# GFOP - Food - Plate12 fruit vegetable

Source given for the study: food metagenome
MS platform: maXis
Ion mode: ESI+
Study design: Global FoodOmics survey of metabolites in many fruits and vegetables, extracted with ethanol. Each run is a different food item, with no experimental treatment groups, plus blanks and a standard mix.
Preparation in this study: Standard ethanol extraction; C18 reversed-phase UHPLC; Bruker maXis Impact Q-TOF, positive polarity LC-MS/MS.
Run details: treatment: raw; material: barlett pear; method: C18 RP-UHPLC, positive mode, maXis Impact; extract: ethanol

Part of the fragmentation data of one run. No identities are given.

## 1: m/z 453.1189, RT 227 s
Abundant (above 30% of base peak): 191.033. Less abundant (5-30%): 123.045,137.024,147.045,163.036,165.054,192.038,207.062,235.169,253.179,259.061,301.070,343.084,411.108. Low abundance (below 5%): 125.097,147.084,313.066,317.068.

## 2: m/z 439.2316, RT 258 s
Abundant (above 30% of base peak): 393.151,397.184,437.143. Less abundant (5-30%): 153.125,203.052,289.053,351.143,355.172,394.157,398.187,439.230. Low abundance (below 5%): 135.117,191.033,193.118,245.063,271.043,337.098,356.176.

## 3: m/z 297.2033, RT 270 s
Abundant (above 30% of base peak): 297.205. Less abundant (5-30%): 295.187.

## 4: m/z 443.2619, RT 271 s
Abundant (above 30% of base peak): 443.262. Less abundant (5-30%): 441.247. Low abundance (below 5%): 203.057,221.113,230.116,281.214,440.234.

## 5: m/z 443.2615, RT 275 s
Abundant (above 30% of base peak): 441.246,443.260. Less abundant (5-30%): 440.232. Low abundance (below 5%): 355.177.

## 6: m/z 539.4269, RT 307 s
Abundant (above 30% of base peak): 281.209. Less abundant (5-30%): 279.194,282.211. Low abundance (below 5%): 280.197,283.217.

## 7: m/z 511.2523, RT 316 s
Abundant (above 30% of base peak): 493.240,494.245. Less abundant (5-30%): 271.041,289.050,290.060,407.237,447.240,449.249,450.254,465.243,467.261,491.227,492.235,495.242,509.238,511.249. Low abundance (below 5%): 227.051,448.243.

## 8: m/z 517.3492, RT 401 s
Abundant (above 30% of base peak): 184.073. Less abundant (5-30%): 125.000,133.102,161.134,175.149,185.071,187.149,189.165,201.162,203.181,205.160,247.169,261.182,393.316,439.327,440.328,473.195,474.195.

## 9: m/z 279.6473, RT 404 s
Abundant (above 30% of base peak): 104.106,125.000,184.073. Less abundant (5-30%): 86.097,97.966,112.990,128.987,131.000,136.931,162.950,172.955,180.954,181.024,190.962,198.967,216.977,240.098,257.107.

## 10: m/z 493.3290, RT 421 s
Abundant (above 30% of base peak): 184.073,493.331. Less abundant (5-30%): 104.107,125.000,313.274,478.330. Low abundance (below 5%): 86.099,185.076,258.110.

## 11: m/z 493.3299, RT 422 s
Abundant (above 30% of base peak): 184.073. Less abundant (5-30%): 104.107,493.328. Low abundance (below 5%): 86.097,124.998,185.078,313.274,478.332.

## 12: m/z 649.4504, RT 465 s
Abundant (above 30% of base peak): 649.449. Less abundant (5-30%): 337.101. Low abundance (below 5%): 205.071.

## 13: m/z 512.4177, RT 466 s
Abundant (above 30% of base peak): 89.060,133.085,177.110,327.201. Less abundant (5-30%): 328.208.

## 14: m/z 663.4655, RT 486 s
Abundant (above 30% of base peak): 663.466. Low abundance (below 5%): 184.071,205.073,291.237,519.406,622.028.

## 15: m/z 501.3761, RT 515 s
Abundant (above 30% of base peak): 501.378. Less abundant (5-30%): 203.053,337.028,337.205.

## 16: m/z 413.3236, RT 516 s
Abundant (above 30% of base peak): 413.324. Less abundant (5-30%): 163.015,337.203,338.207,339.207,357.232.

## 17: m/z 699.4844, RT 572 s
Abundant (above 30% of base peak): 699.478. Less abundant (5-30%): 95.085,123.116,184.074,263.238,339.286,447.293,505.328,573.492,574.488,575.504,577.527,599.503,600.515,601.513,602.527,603.526.

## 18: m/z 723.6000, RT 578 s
Abundant (above 30% of base peak): 723.601. Less abundant (5-30%): 184.072,599.502. Low abundance (below 5%): 148.999,263.235,337.272,551.506,573.479,579.527,597.482,600.510,601.499,623.505,721.483.

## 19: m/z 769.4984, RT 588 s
Abundant (above 30% of base peak): 184.074,195.003,769.498. Less abundant (5-30%): 575.503,576.511,597.483,629.552,630.555. Low abundance (below 5%): 176.993,196.003,337.106,577.513,598.485,603.536.

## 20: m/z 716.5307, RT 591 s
Abundant (above 30% of base peak): 536.504,575.505,576.509,577.518. Less abundant (5-30%): 95.086,239.238,262.253,263.239,280.264,298.274,306.279,307.280,316.280,337.271,537.507,554.512,555.511,578.520.

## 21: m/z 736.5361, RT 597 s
Abundant (above 30% of base peak): 736.534. Low abundance (below 5%): 117.093,175.133,184.072,306.279,474.385,482.305,554.514,578.525,592.542,599.507.

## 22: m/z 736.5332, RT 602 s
Abundant (above 30% of base peak): 184.073,736.533. Less abundant (5-30%): 185.077,734.569.

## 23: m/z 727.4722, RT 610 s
Abundant (above 30% of base peak): 184.073,727.471. Less abundant (5-30%): 263.239,276.268,589.519,599.502,600.509,603.531,604.533,724.604. Low abundance (below 5%): 183.043,533.326,601.516,605.535,704.482,704.967.

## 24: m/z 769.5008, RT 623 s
Abundant (above 30% of base peak): 184.074,195.003,769.497. Less abundant (5-30%): 575.505,576.505,597.486. Low abundance (below 5%): 146.983,185.078,196.007,489.265,577.517,598.487,599.503,629.546,631.564,723.496,760.582.

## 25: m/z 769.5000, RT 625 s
Abundant (above 30% of base peak): 184.073,195.003. Less abundant (5-30%): 575.504,576.506,597.488,769.498. Low abundance (below 5%): 196.004,197.004,489.255,577.514,598.492,599.501,601.516,629.549,630.559,631.571,760.580.

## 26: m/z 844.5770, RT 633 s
Abundant (above 30% of base peak): 844.579. Low abundance (below 5%): 117.093,184.073,186.122,233.174,244.163,389.255,505.341,599.497,679.462,723.497,737.499,782.578,783.561,842.596.

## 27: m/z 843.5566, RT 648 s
Abundant (above 30% of base peak): 843.555. Less abundant (5-30%): 599.504. Low abundance (below 5%): 87.044,157.122,200.120,203.129,417.246,475.289,533.336,591.374,649.415,707.457,765.491,782.567,821.058,823.524,841.080,841.588.

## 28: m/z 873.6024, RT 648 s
Abundant (above 30% of base peak): 873.602. Less abundant (5-30%): 186.124,533.255,592.274,593.279,594.284,871.573. Low abundance (below 5%): 117.091,157.124,184.070,233.179,331.223,389.259,447.295,505.335,575.505,621.422,679.463.

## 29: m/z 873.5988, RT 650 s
Abundant (above 30% of base peak): 871.577,873.602. Less abundant (5-30%): 533.253,592.262,593.278,594.279. Low abundance (below 5%): 157.102,157.125,184.071,233.176,337.279,338.280,534.250,563.379,595.286,681.425,801.542,853.570.

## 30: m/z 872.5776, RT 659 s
Abundant (above 30% of base peak): 872.576. Less abundant (5-30%): 593.282. Low abundance (below 5%): 87.047,157.122,200.122,229.143,417.248,475.290,533.330,591.376,594.274,649.417,707.455,708.454,765.495,823.540,849.558,870.092.
